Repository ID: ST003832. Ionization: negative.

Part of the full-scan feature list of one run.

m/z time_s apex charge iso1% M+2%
144.067 711 5.9e4 - - -
135.013 711 5.1e4 - - -
179.020 711 4.8e4 - - -
335.027 711 4.6e4 - - -
123.057 711 4.2e4 - - -
439.035 712 7.7e4 1 24 -
87.009 712 4.1e5 - - -
841.158 712 2.3e5 1 38 -
205.036 712 1.2e5 - - -
171.103 712 9.9e4 - - -
417.054 712 5.9e4 - - -
268.039 712 5.5e4 - - -
863.138 712 5.4e4 - - -
101.036 712 4.9e4 - - -
345.059 712 4.2e4 - - -
100.988 714 1.6e5 - - -
819.173 714 7.4e4 1 35 -
143.035 714 5.2e4 - - -
185.119 714 4.5e4 - - -
374.998 714 4.3e4 - - -
267.036 715 5.4e5 - - -
337.042 715 1.4e5 - - -
427.055 715 1.1e5 - - -
440.999 715 9.5e4 - - -
321.047 715 8.5e4 - - -
353.054 715 6.1e4 - - -
389.986 715 4.2e4 - - -
304.997 715 3.8e5 1 11 -
312.008 715 2.6e5 - - -
390.982 715 1.9e5 - - -
393.049 715 1.3e5 1 13 -
304.000 715 1.1e5 - - -
98.967 715 1.0e5 - - -
279.036 715 8.4e4 1 21 -
171.067 715 8.2e4 - - -
144.031 715 6.0e4 - - -
348.058 715 5.3e4 - - -
125.036 715 4.5e4 - - -
392.053 715 4.3e4 - - -
272.089 715 4.2e4 - - -
113.025 717 1.3e5 - - -
188.021 717 9.1e4 - - -
135.045 717 7.0e4 - - -
247.008 717 6.5e4 - - -
235.010 717 4.8e4 - - -
187.098 717 4.3e4 - - -
308.073 718 2.6e5 2 21 -
333.029 718 6.2e4 - - -
126.020 718 1.1e5 - - -
166.975 718 1.0e5 - - -
306.016 718 9.0e4 - - -
591.068 718 8.1e4 1 19 -
426.023 718 7.8e4 - - -
149.046 718 7.0e4 - - -
340.983 718 7.0e4 - - -
616.152 718 6.6e4 - - -
134.989 718 6.5e4 - - -
408.060 718 6.5e4 - - -
318.993 718 5.5e4 - - -
235.027 718 5.3e4 - - -
649.103 718 5.0e4 1 31 -
158.010 718 5.0e4 - - -
633.131 720 4.7e5 1 22 -
322.972 720 1.0e5 - - -
278.016 720 4.3e4 - - -
148.955 720 5.5e5 - - -
265.020 720 4.0e5 1 11 -
338.967 720 3.3e5 1 11 5
307.012 720 3.2e5 1 10 -
306.067 720 2.8e5 2 33 -
667.067 720 2.6e5 1 33 48
281.016 720 1.5e5 1 14 -
273.006 720 1.4e5 1 12 -
588.077 720 1.1e5 1 16 -
89.010 720 1.0e5 - - -
611.189 720 1.0e5 - - -
269.015 720 1.0e5 - - -
221.939 720 9.8e4 - - -
380.053 720 8.2e4 - - -
452.083 720 7.9e4 - - -
137.025 720 7.6e4 - - -
102.020 720 6.4e4 - - -
128.968 720 6.0e4 - - -
175.017 720 5.9e4 - - -
304.061 720 4.5e4 - - -
321.008 720 4.5e4 - - -
291.017 720 4.2e4 - - -
233.011 721 1.4e5 - - -
132.995 721 8.3e4 - - -
138.988 721 4.6e4 - - -
334.027 721 4.3e4 - - -
298.918 723 3.0e5 - - -
381.049 723 2.3e5 - - -
209.976 723 2.0e5 - - -
287.954 723 1.3e5 - - -
201.052 723 1.2e5 - - -
276.073 723 6.1e4 - - -
186.965 723 4.9e4 - - -
610.117 723 4.3e4 - - -
296.027 723 4.2e4 - - -
288.950 724 5.2e5 - - -
270.939 724 2.2e5 - - -
258.062 724 1.7e5 1 12 -
359.074 724 1.2e5 - - -
200.966 724 1.2e5 - - -
110.970 724 1.2e5 - - -
88.966 724 1.1e5 - - -
554.125 724 1.0e5 1 25 -
88.985 724 9.5e4 - - -
558.540 724 5.4e4 1 56 -
306.077 724 5.4e4 - - -
175.017 724 4.8e4 - - -
211.972 724 4.3e4 - - -
595.925 726 1.1e5 1 39 15
88.992 726 9.5e4 - - -
302.053 726 7.6e4 - - -
366.928 726 6.8e4 1 25 -
269.943 726 6.3e4 - - -
290.947 726 5.2e4 - - -
416.944 727 6.3e4 - - -
289.950 727 5.5e4 1 10 -
594.926 727 5.1e4 - - -
348.917 727 4.4e4 - - -
275.018 728 9.7e4 - - -
402.996 729 2.1e5 - - -
261.073 729 1.2e5 - - -
408.023 729 7.5e4 - - -
445.009 730 1.1e5 1 15 -
247.058 730 1.0e5 - - -
409.044 731 4.3e5 - - -
504.930 731 3.4e5 - - -
204.999 731 2.9e5 - - -
251.962 731 2.6e5 - - -
78.959 731 1.6e5 - - -
408.048 731 1.1e5 - - -
494.944 731 9.4e4 2 57 -
158.925 731 9.1e4 - - -
709.121 731 7.3e4 - - -
392.904 731 7.1e4 1 11 11
135.025 731 5.6e4 - - -
88.992 731 4.9e4 - - -
252.461 732 4.4e5 2 27 -
339.055 732 3.0e5 1 10 -
494.445 732 7.0e4 - - -
253.459 732 4.9e4 - - -
403.993 732 3.3e5 - - -
217.036 732 1.1e5 - - -
422.040 732 7.1e4 - - -
138.971 732 6.7e4 - - -
229.047 732 4.4e4 - - -
424.055 732 4.2e4 - - -
336.051 733 2.5e5 1 14 -
410.049 733 5.7e4 1 26 -
194.928 734 2.0e5 - - -
442.018 734 1.1e5 - - -
272.042 734 8.5e4 - - -
216.910 734 5.2e4 - - -
98.956 734 5.0e4 - - -
246.026 734 4.3e4 - - -
293.052 735 1.2e5 - - -
118.942 735 8.4e4 - - -
272.993 735 6.1e4 - - -
122.025 735 6.0e4 - - -
392.037 736 6.0e4 1 29 -
174.041 737 2.1e5 - - -
390.037 737 1.3e5 - - -
362.085 737 7.9e4 - - -
366.041 737 4.2e4 1 34 -
463.005 738 7.8e4 - - -
406.032 738 7.4e4 - - -
407.028 738 3.1e5 1 8 -
290.968 738 1.6e5 - - -
603.911 738 6.1e4 - - -
191.005 738 4.3e4 - - -
406.045 738 4.2e4 - - -
365.037 739 2.9e5 - - -
450.949 740 4.2e4 - - -
87.009 741 5.0e5 1 4 -
191.089 741 1.1e5 - - -
191.011 743 2.5e5 - - -
191.028 743 1.7e5 - - -
212.990 743 1.6e5 - - -
191.008 743 9.4e4 - - -
371.975 743 9.3e4 - - -
213.002 743 9.2e4 - - -
220.179 743 7.4e4 - - -
351.058 743 6.3e4 - - -
372.972 744 3.3e5 1 18 -
293.998 744 1.7e5 - - -
375.039 744 1.2e5 - - -
128.036 744 5.0e5 - - -
85.030 744 3.3e5 - - -
217.017 744 7.6e4 - - -
360.972 744 6.2e4 - - -
262.057 744 4.9e4 - - -
191.012 746 2.3e5 - - -
251.969 746 1.7e5 - - -
205.160 746 4.9e4 - - -
504.945 748 1.1e5 - - -
503.945 748 7.7e4 - - -
